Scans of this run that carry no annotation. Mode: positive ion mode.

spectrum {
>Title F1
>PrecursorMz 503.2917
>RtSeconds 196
Ion m/z;RA
309.211;35
323.225;91
327.220;15
340.153;2
341.236;41
359.248;4
383.246;66
383.290;3
401.257;16
443.266;100
461.280;6
503.289;3
}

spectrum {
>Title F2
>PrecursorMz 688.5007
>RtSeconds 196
Ion m/z;RA
133.063;3
177.088;17
503.280;6
503.293;4
614.314;1
628.307;2
653.313;4
653.463;3
671.323;3
671.349;3
688.497;100
}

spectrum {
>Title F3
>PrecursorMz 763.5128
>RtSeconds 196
Ion m/z;RA
309.210;16
327.218;7
327.227;1
383.247;15
401.257;15
419.206;1
419.231;13
419.273;2
419.335;5
475.298;6
616.185;1
635.468;2
635.495;15
653.501;20
667.503;5
671.499;1
705.476;1
727.493;2
727.535;29
763.514;100
}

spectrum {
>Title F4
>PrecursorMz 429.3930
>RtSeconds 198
Ion m/z;RA
221.090;13
309.251;100
369.200;17
379.311;26
383.332;26
387.298;34
394.374;43
411.279;35
412.253;18
429.387;27
}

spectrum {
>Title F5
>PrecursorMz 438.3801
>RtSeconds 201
Ion m/z;RA
89.064;9
133.086;37
149.017;8
149.028;2
169.024;16
239.149;100
256.960;11
257.970;4
403.251;15
403.350;23
421.357;66
}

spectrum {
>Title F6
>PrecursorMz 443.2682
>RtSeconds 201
Ion m/z;RA
59.069;3
172.947;3
190.987;3
234.975;3
309.210;40
309.231;8
323.196;5
323.225;100
327.221;23
338.993;14
341.234;47
383.247;53
401.263;6
401.276;12
443.263;52
}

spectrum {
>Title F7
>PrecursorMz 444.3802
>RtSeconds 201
Ion m/z;RA
59.062;33
175.920;4
309.215;4
310.214;22
323.221;2
324.221;17
324.239;6
328.229;12
342.232;11
360.250;3
381.375;13
384.267;13
401.269;2
409.366;7
444.377;100
}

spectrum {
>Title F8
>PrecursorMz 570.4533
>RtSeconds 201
Ion m/z;RA
125.094;5
133.089;8
177.112;4
277.216;3
363.355;10
371.224;18
371.240;12
403.348;4
442.996;2
459.008;4
461.458;28
481.443;4
489.466;44
499.445;21
499.459;25
517.453;75
517.479;21
535.434;6
535.470;100
535.510;12
553.460;12
553.489;29
}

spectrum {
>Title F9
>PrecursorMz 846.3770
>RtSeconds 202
Ion m/z;RA
119.084;3
133.066;2
263.129;6
279.122;5
397.193;3
495.165;2
551.232;9
695.270;7
829.346;100
829.397;7
846.376;69
}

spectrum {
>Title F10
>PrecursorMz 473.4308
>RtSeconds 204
Ion m/z;RA
59.065;14
88.075;3
88.113;100
135.122;5
290.942;6
308.960;6
353.231;7
353.249;8
413.262;77
413.288;11
415.273;9
455.383;2
456.258;22
473.425;60
}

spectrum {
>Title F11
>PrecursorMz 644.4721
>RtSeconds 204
Ion m/z;RA
133.067;1
177.090;26
184.077;1
219.172;2
220.180;1
355.065;1
459.252;3
459.264;2
459.294;2
481.391;1
540.161;2
584.275;1
609.519;1
627.161;2
627.462;2
644.477;100
}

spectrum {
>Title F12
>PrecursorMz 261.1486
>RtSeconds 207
Ion m/z;RA
98.974;100
99.981;37
140.000;25
141.048;17
158.984;14
158.994;5
159.001;34
159.033;41
159.048;14
159.999;32
160.037;27
177.044;19
178.015;5
201.037;5
201.062;10
220.055;16
226.181;5
244.162;17
}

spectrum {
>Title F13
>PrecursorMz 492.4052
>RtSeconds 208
Ion m/z;RA
57.075;2
60.085;4
102.129;100
251.048;9
307.105;15
325.221;4
363.172;48
419.235;31
432.289;5
457.352;3
475.199;4
475.296;45
475.364;3
492.407;39
}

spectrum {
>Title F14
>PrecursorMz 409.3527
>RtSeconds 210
Ion m/z;RA
57.072;5
71.088;5
113.135;5
121.028;4
149.023;100
150.026;54
167.034;15
168.038;11
262.146;2
279.160;6
280.164;12
349.245;4
392.290;84
409.351;22
}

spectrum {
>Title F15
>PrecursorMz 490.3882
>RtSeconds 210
Ion m/z;RA
83.090;6
100.112;46
455.340;5
490.385;100
}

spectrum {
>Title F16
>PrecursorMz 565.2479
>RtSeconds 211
Ion m/z;RA
215.142;3
223.057;8
279.111;14
335.172;4
453.131;9
509.191;32
565.250;100
}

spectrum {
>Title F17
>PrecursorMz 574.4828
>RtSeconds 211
Ion m/z;RA
163.112;5
234.201;8
277.212;21
279.228;29
290.308;4
373.308;32
405.344;5
419.326;11
455.353;8
473.363;3
521.423;18
539.451;33
556.449;12
557.453;100
}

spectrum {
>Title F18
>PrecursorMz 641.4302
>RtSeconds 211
Ion m/z;RA
111.089;8
119.086;3
219.174;100
220.177;7
624.400;6
641.424;87
}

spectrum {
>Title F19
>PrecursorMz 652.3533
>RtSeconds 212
Ion m/z;RA
88.113;21
456.113;7
590.182;8
592.422;6
635.409;8
652.344;100
}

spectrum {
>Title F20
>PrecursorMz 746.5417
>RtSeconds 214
Ion m/z;RA
133.062;3
177.091;13
184.072;5
221.133;1
309.164;1
356.248;1
400.353;1
406.254;1
413.265;13
547.318;4
686.317;1
686.371;2
728.471;3
728.526;12
728.554;2
729.308;4
746.540;100
}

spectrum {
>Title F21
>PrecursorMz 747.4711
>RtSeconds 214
Ion m/z;RA
163.110;4
177.091;12
178.094;7
219.171;3
276.086;2
276.098;7
356.296;3
357.298;7
357.326;3
382.144;4
413.257;6
413.267;6
413.275;4
414.267;11
438.209;6
506.190;27
506.210;15
562.255;51
618.315;100
641.411;5
674.376;45
674.408;7
685.428;5
687.384;6
729.499;5
730.444;27
747.465;58
}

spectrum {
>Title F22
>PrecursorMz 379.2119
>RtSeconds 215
Ion m/z;RA
121.031;2
149.022;24
154.930;5
172.948;9
196.943;6
214.954;100
215.952;10
230.990;7
232.956;39
256.881;3
256.967;19
256.979;5
258.968;36
260.957;10
274.974;7
275.019;31
276.969;4
318.965;15
362.271;16
379.215;13
}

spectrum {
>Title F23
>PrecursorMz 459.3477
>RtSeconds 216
Ion m/z;RA
69.046;42
338.974;69
371.185;48
399.165;100
}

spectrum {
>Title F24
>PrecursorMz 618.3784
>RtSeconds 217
Ion m/z;RA
88.080;2
88.113;26
119.087;1
149.021;1
228.265;4
279.128;1
330.891;3
391.276;2
391.290;1
425.344;2
493.080;2
512.072;2
531.287;2
559.165;5
576.153;1
583.417;3
601.329;3
618.376;100
}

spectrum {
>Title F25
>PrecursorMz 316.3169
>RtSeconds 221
Ion m/z;RA
59.064;2
88.116;2
98.975;2
239.084;2
256.965;10
257.242;4
263.243;3
281.247;11
298.304;2
298.316;2
298.366;2
299.120;3
299.258;4
299.275;6
299.313;81
316.317;100
}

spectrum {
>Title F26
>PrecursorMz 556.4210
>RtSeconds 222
Ion m/z;RA
88.117;1
89.060;2
119.088;1
133.066;4
133.086;5
177.091;45
223.070;2
225.061;3
258.273;1
267.001;3
268.999;3
281.048;2
283.047;2
319.325;1
343.026;3
357.063;3
371.102;4
371.206;6
371.221;5
372.106;1
373.097;14
391.289;1
405.210;2
434.851;2
460.287;1
496.229;6
503.318;2
503.409;2
521.379;2
521.453;4
539.289;7
539.315;3
539.368;3
539.409;4
554.611;1
556.425;100
}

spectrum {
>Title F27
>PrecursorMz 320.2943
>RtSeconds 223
Ion m/z;RA
98.977;19
102.128;8
130.930;2
133.100;2
140.000;9
158.009;3
158.997;29
159.035;10
177.005;1
200.019;15
219.057;10
239.093;2
260.052;2
285.185;2
320.292;100
}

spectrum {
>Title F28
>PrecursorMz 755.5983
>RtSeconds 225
Ion m/z;RA
173.041;3
285.165;10
303.174;3
323.230;6
341.236;2
365.141;6
365.323;8
396.290;4
397.293;100
415.306;34
457.273;4
635.256;3
663.528;3
695.403;16
695.551;21
713.411;4
755.594;56
}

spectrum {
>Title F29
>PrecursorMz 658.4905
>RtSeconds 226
Ion m/z;RA
133.065;3
133.083;1
177.091;27
413.274;1
459.256;5
598.428;12
658.484;100
}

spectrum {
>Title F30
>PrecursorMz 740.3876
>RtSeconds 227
Ion m/z;RA
88.110;17
221.139;8
381.293;43
381.316;7
382.294;5
382.309;26
522.240;15
660.518;13
699.224;18
699.250;18
740.392;100
}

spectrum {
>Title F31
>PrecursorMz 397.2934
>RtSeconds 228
Ion m/z;RA
71.084;1
73.067;1
88.113;8
101.058;2
109.103;1
114.132;1
119.068;1
119.075;2
149.022;12
150.024;8
153.167;1
155.029;14
160.993;1
172.047;1
173.042;27
175.983;1
183.116;1
191.050;2
216.946;2
256.961;6
262.146;1
274.974;5
285.169;21
303.181;4
310.308;3
320.306;1
323.225;2
337.223;4
337.238;2
341.238;3
355.246;2
355.267;4
380.216;15
397.296;100
}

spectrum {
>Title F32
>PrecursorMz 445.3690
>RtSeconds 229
Ion m/z;RA
59.063;2
69.068;2
102.133;4
139.070;1
147.019;5
149.055;3
165.092;3
167.069;28
173.144;2
185.110;4
185.118;1
203.111;1
279.113;3
297.005;6
305.038;2
316.193;23
325.156;3
361.088;6
385.174;2
385.220;7
409.344;5
410.332;5
417.164;18
427.338;4
427.365;44
428.374;7
445.365;100
}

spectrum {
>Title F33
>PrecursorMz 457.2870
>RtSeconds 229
Ion m/z;RA
155.033;8
173.041;16
285.167;24
323.227;12
341.233;4
345.157;3
345.172;2
397.291;100
401.224;20
415.290;8
415.304;23
440.274;3
457.286;45
}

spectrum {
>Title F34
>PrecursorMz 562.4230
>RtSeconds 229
Ion m/z;RA
88.111;1
104.109;3
166.062;1
181.031;1
184.071;2
240.099;1
240.115;1
377.084;2
433.161;2
482.410;2
562.421;100
}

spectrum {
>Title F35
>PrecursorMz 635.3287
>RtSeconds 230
Ion m/z;RA
59.062;2
163.109;1
219.174;13
228.193;4
271.211;2
297.129;3
335.175;2
361.096;4
467.138;8
479.071;2
523.195;13
523.214;2
573.191;1
575.322;3
579.265;32
635.324;100
}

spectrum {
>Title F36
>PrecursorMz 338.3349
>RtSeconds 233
Ion m/z;RA
68.059;7
87.062;3
95.090;8
101.064;3
110.103;2
111.113;3
119.087;2
123.114;2
158.012;5
233.159;4
303.282;5
303.309;5
321.258;4
321.306;57
321.328;3
338.331;100
}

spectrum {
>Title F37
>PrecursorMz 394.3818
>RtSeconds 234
Ion m/z;RA
59.063;100
72.092;2
89.061;3
133.082;6
149.023;29
150.026;15
150.046;3
151.028;30
152.030;9
152.040;5
169.039;8
170.043;3
195.121;26
280.157;3
281.172;8
282.165;6
334.313;5
336.345;3
359.287;3
377.324;31
394.382;77
}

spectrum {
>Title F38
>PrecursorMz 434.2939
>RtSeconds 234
Ion m/z;RA
311.291;10
374.272;90
392.280;29
399.325;8
399.346;4
434.294;100
}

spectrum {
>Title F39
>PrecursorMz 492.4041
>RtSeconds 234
Ion m/z;RA
60.083;3
102.128;100
251.044;12
307.108;7
363.171;24
419.238;13
457.385;3
475.295;32
492.402;58
}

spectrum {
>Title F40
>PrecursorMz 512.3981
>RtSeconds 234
Ion m/z;RA
69.072;5
83.090;4
88.112;5
125.058;8
133.064;5
133.085;8
139.075;4
155.074;7
167.108;4
177.090;29
305.318;5
321.324;4
323.328;10
327.182;4
327.202;17
333.316;18
335.322;7
335.338;7
361.322;4
361.349;8
371.339;8
379.363;45
381.334;6
389.337;5
407.349;17
421.367;81
423.385;6
431.359;6
435.347;10
449.358;52
467.373;45
477.351;25
477.369;20
495.357;21
495.380;25
512.400;100
}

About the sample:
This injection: run type: pooled QC; method: reversed phase LC-QTOF
Study: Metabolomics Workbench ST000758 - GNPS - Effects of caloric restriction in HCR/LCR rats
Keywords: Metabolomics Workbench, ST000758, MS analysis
